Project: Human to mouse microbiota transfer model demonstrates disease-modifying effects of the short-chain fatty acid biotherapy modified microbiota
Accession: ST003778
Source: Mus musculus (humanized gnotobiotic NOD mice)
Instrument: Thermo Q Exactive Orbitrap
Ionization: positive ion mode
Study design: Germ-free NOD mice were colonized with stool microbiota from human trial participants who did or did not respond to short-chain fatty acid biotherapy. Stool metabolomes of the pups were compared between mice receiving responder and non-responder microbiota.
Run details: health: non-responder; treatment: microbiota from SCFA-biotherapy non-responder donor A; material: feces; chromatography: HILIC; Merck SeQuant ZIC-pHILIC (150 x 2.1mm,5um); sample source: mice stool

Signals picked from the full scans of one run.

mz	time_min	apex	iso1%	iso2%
426.200	21.14	1.1e6	-	-
309.166	21.15	2.3e6	-	-
312.164	21.15	2.1e6	-	-
110.060	21.15	1.2e6	-	-
130.087	21.17	2.6e6	-	-
244.165	21.17	2.2e6	-	-
377.192	21.17	1.6e6	-	-
340.187	21.19	4.4e6	21	-
324.156	21.19	2.3e6	25	-
147.113	21.19	2.3e6	-	-
239.100	21.19	1.5e6	-	-
283.129	21.19	1.3e6	-	-
308.161	21.19	1.2e6	-	-
273.157	21.19	1.2e6	-	-
433.219	21.19	1.1e6	-	-
134.118	21.20	1.9e6	-	-
239.119	21.22	2.5e6	-	-
317.097	21.22	2.2e6	20	-
166.108	21.22	1.7e6	-	-
213.145	21.22	1.6e6	-	-
136.097	21.23	3.3e6	-	-
386.192	21.23	2.5e6	-	-
425.192	21.25	3.0e6	-	-
275.151	21.25	2.1e6	-	-
92.071	21.25	1.2e6	-	-
384.194	21.25	1.1e6	-	-
368.182	21.26	3.3e6	26	-
296.161	21.26	2.6e6	-	-
404.203	21.26	1.4e6	-	-
244.138	21.28	4.9e6	17	-
347.194	21.28	4.6e6	-	-
465.209	21.28	2.8e6	-	-
437.225	21.30	3.5e6	-	-
375.176	21.30	2.2e6	26	-
204.135	21.30	1.4e6	-	-
155.118	21.30	1.3e6	-	-
418.191	21.31	1.5e6	-	-
421.182	21.31	1.2e6	-	-
442.200	21.33	1.6e6	38	-
188.140	21.33	1.1e6	-	-
359.182	21.34	3.9e6	-	-
252.135	21.34	3.0e6	19	-
260.197	21.34	1.8e6	-	-
214.155	21.34	1.3e6	-	-
416.155	21.36	4.7e6	31	-
228.124	21.36	1.7e6	-	-
191.140	21.36	1.6e6	-	-
525.230	21.36	1.2e6	-	-
407.203	21.37	2.2e6	-	-
359.162	21.37	1.9e6	-	-
256.138	21.37	1.8e6	-	-
399.196	21.37	1.2e6	-	-
202.144	21.39	2.3e6	-	-
331.150	21.41	3.3e6	-	-
495.220	21.41	2.5e6	23	-
327.203	21.41	2.2e6	25	-
357.166	21.41	2.2e6	-	-
229.155	21.41	1.4e6	-	-
358.168	21.41	1.1e6	-	-
272.149	21.41	1.0e6	-	-
437.140	21.42	3.1e6	22	-
115.087	21.42	1.3e6	-	-
415.172	21.44	4.2e6	-	-
116.071	21.45	4.7e6	-	-
341.135	21.45	1.4e6	-	-
259.141	21.47	2.9e6	-	-
454.204	21.48	2.6e6	-	-
195.113	21.48	2.6e6	16	-
229.166	21.48	1.5e6	-	-
389.193	21.50	3.5e6	-	-
361.168	21.50	3.0e6	-	-
236.176	21.50	2.8e6	-	-
237.124	21.50	1.7e6	-	-
405.187	21.50	1.5e6	-	-
132.102	21.51	2.9e6	-	-
303.214	21.51	1.5e6	-	-
303.119	21.53	2.6e6	-	-
390.189	21.53	2.2e6	-	-
387.176	21.53	2.1e6	-	-
303.184	21.53	1.6e6	-	-
282.156	21.53	1.1e6	-	-
303.108	21.55	1.2e6	-	-
156.150	21.55	1.2e6	-	-
316.139	21.55	1.1e6	-	-
198.133	21.55	1.1e6	-	-
345.166	21.56	4.2e6	-	-
150.092	21.56	1.4e6	-	-
363.153	21.56	1.3e6	-	-
194.139	21.56	1.0e6	-	-
406.133	21.58	2.2e6	-	-
379.180	21.58	1.8e6	-	-
448.209	21.58	1.6e6	-	-
240.123	21.58	1.1e6	-	-
139.018	21.59	4.3e6	-	-
122.081	21.59	4.3e6	-	-
123.041	21.59	4.0e6	-	-
311.141	21.59	2.1e6	33	-
152.111	21.59	1.3e6	-	-
164.129	21.61	4.3e6	-	-
393.188	21.61	3.5e6	16	-
238.136	21.61	2.6e6	26	-
303.127	21.61	2.0e6	-	-
325.140	21.61	1.6e6	-	-
167.118	21.61	1.5e6	-	-
262.176	21.61	1.4e6	-	-
328.156	21.61	1.4e6	-	-
419.215	21.61	1.3e6	-	-
180.102	21.61	1.1e6	-	-
385.161	21.61	1.1e6	-	-
307.149	21.61	1.1e6	-	-
192.616	21.62	1.8e6	-	-
186.124	21.62	1.0e6	-	-
274.140	21.66	4.6e6	12	-
343.199	21.66	4.2e6	19	-
211.145	21.66	2.1e6	-	-
409.182	21.66	1.3e6	-	-
280.129	21.66	1.3e6	-	-
423.198	21.67	5.1e6	19	-
162.077	21.67	3.8e6	-	-
252.135	21.69	2.8e6	-	-
181.134	21.69	2.5e6	-	-
144.102	21.70	1.5e6	-	-
146.166	21.72	1.5e6	-	-
481.204	21.73	4.1e6	25	-
260.133	21.73	2.1e6	15	-
254.150	21.75	2.8e6	-	-
270.134	21.75	1.8e6	-	-
434.166	21.78	1.0e6	-	-
249.124	21.80	1.1e6	-	-
354.182	21.81	3.2e6	-	-
152.092	21.81	2.6e6	10	-
117.102	21.81	2.1e6	-	-
432.149	21.83	1.1e6	-	-
260.150	21.84	3.1e6	16	-
318.154	21.84	1.7e6	-	-
266.124	21.84	1.4e6	-	-
189.124	21.84	1.0e6	-	-
214.108	21.91	3.3e6	-	-
453.135	21.92	1.6e6	-	-
97.991	21.94	4.9e6	-	-
319.201	21.94	1.2e6	-	-
319.088	21.94	1.2e6	-	-
302.160	21.94	1.1e6	-	-
206.139	21.96	1.3e6	-	-
154.087	21.96	1.2e6	-	-
189.135	21.97	2.6e6	12	-
135.092	21.99	2.1e6	-	-
327.136	21.99	1.5e6	25	-
332.171	22.00	1.2e6	-	-
345.147	22.04	3.0e6	29	-
319.190	22.04	1.7e6	-	-
422.128	22.05	2.2e6	-	-
271.129	22.07	1.5e6	-	-
439.193	22.08	5.0e6	21	7
244.118	22.08	1.1e6	-	-
337.172	22.10	2.6e6	19	-
216.124	22.10	1.2e6	-	-
379.172	22.12	2.9e6	19	-
275.172	22.12	2.0e6	17	-
159.113	22.12	1.3e6	-	-
147.101	22.16	1.6e6	-	-
147.091	22.16	1.5e6	-	-
147.132	22.16	1.4e6	-	-
147.123	22.16	1.2e6	-	-
358.201	22.18	2.8e6	16	7
129.103	22.19	4.0e6	-	-
226.087	22.19	1.9e6	-	-
148.110	22.19	1.7e6	-	-
191.103	22.21	4.0e6	-	-
191.077	22.21	1.4e6	-	-
293.219	22.21	1.3e6	17	-
247.129	22.24	3.9e6	12	-
288.094	22.24	3.4e6	12	-
155.127	22.26	2.4e6	-	-
332.135	22.29	1.0e6	-	-
304.150	22.30	1.3e6	-	-
201.124	22.45	2.6e6	-	-
241.119	22.45	2.0e6	-	-
348.166	22.45	1.3e6	-	-
187.156	22.80	1.1e6	-	-
165.103	22.86	1.5e6	14	-
292.151	22.90	4.1e6	-	-
235.108	23.11	1.7e6	18	-
146.129	23.15	2.1e6	-	-
175.099	23.38	2.3e6	-	-
175.135	23.44	3.9e6	-	-
175.107	23.45	4.0e6	-	-
158.093	23.45	2.4e6	-	-
197.101	23.47	2.6e6	-	-
130.098	23.47	2.0e6	-	-
175.180	23.47	1.2e6	-	-
175.145	23.49	3.3e6	-	-
175.090	23.49	3.1e6	-	-
175.059	23.49	1.3e6	-	-
175.153	23.49	1.1e6	-	-
349.231	23.50	2.5e6	17	-
116.071	23.52	1.9e6	-	-
386.207	23.53	5.1e6	17	-
232.130	23.53	2.5e6	11	-
175.056	23.58	1.1e6	-	-
175.090	23.59	2.3e6	-	-
162.930	23.75	1.0e6	-	-
97.991	23.93	5.2e6	-	-
174.077	24.01	1.2e6	-	-
115.087	24.04	3.1e6	8	-
173.140	24.04	2.2e6	8	-
238.108	24.04	1.3e6	-	-
310.161	24.25	1.6e6	-	-
202.119	24.65	2.1e6	8	-
161.092	25.42	1.2e6	7	-
244.141	25.47	1.2e6	-	-
172.109	26.51	1.1e6	-	-
214.130	26.92	1.0e6	9	-
234.078	27.07	4.1e6	-	-
317.173	27.10	2.8e6	21	3
221.118	27.10	1.5e6	14	-
203.107	27.10	1.1e6	13	-
165.055	27.11	2.8e6	9	-
183.066	27.11	2.4e6	10	-
277.180	27.11	1.3e6	17	-
161.097	27.13	2.1e6	-	-
312.217	27.13	1.4e6	20	-
294.207	27.13	1.4e6	20	-
104.071	27.13	1.3e6	-	-
296.223	27.13	1.3e6	21	-
102.092	27.15	1.9e6	5	-
196.955	27.15	1.9e6	-	-
171.113	27.16	2.8e6	10	-
274.932	27.16	1.2e6	-	-
214.091	27.24	4.1e6	-	-
194.118	27.24	2.1e6	-	-
349.265	27.35	1.3e6	46	-
199.170	27.36	1.1e6	-	-
304.249	27.39	1.0e6	-	-
177.055	27.42	3.3e6	15	-
343.154	27.42	2.3e6	-	-
234.186	27.42	1.6e6	-	-
498.343	27.42	1.3e6	-	-
253.192	27.42	1.3e6	-	-
158.154	27.44	4.9e6	-	-
400.245	27.44	4.4e6	-	-
144.139	27.44	4.0e6	-	-
278.213	27.44	3.4e6	-	-
207.160	27.44	1.3e6	-	-
254.175	27.44	1.2e6	-	-
275.176	27.44	1.0e6	-	-
209.165	27.45	1.6e6	-	-
343.295	27.45	1.1e6	-	-
462.351	27.45	1.0e6	-	-
149.024	27.47	4.4e6	12	-
360.182	27.47	2.3e6	29	-
316.189	27.47	1.5e6	-	-
272.259	27.47	1.1e6	-	-
228.196	27.49	4.2e6	-	-
497.338	27.49	4.1e6	-	-
697.541	27.49	3.4e6	31	-
279.159	27.49	3.1e6	-	-
223.097	27.49	3.1e6	-	-
227.678	27.49	2.9e6	-	-
217.108	27.49	1.9e6	-	-
238.144	27.49	1.4e6	-	-
393.312	27.49	1.2e6	-	-
234.134	27.49	1.2e6	-	-
215.176	27.49	1.0e6	-	-
340.805	27.49	1.0e6	-	-
222.149	27.50	3.1e6	15	-
475.326	27.50	2.3e6	-	-
220.134	27.50	1.8e6	-	-
405.199	27.50	1.3e6	-	-
365.207	27.50	1.1e6	-	-
256.155	27.50	1.0e6	-	-
172.134	27.52	2.2e6	-	-
238.181	27.52	1.5e6	-	-
192.139	27.52	1.3e6	-	-
85.064	27.52	1.2e6	-	-
228.232	27.53	1.7e6	-	-
383.218	27.55	3.0e6	-	-
172.170	27.55	2.3e6	-	-
453.278	27.55	1.6e6	-	-
114.092	27.56	1.6e6	-	-
340.316	27.56	1.6e6	-	-
456.353	27.56	1.1e6	-	-
155.118	27.56	1.1e6	-	-
453.397	27.59	1.0e6	-	-
701.494	27.62	2.5e6	-	-
225.197	27.68	2.5e6	-	-
340.303	27.68	2.4e6	-	-
340.226	27.68	2.2e6	-	-
180.102	27.68	1.3e6	-	-
340.204	27.70	1.7e6	-	-
340.328	27.70	1.7e6	45	-
342.266	27.70	1.1e6	-	-
331.756	27.73	1.3e6	-	-
340.217	27.79	2.9e6	39	-
351.752	27.79	1.8e6	-	-
198.005	27.85	1.3e6	-	-
277.230	27.87	2.2e6	-	-
340.316	27.88	1.3e6	38	-
340.192	27.88	1.3e6	-	-
340.294	27.90	1.7e6	-	-
331.254	27.93	2.7e6	-	-
351.251	27.98	4.3e6	-	-
340.329	28.02	1.4e6	-	-
276.728	28.07	5.3e6	-	-
340.179	28.19	1.1e6	-	-
112.087	28.33	1.5e6	-	-
151.033	29.28	1.6e6	8	6
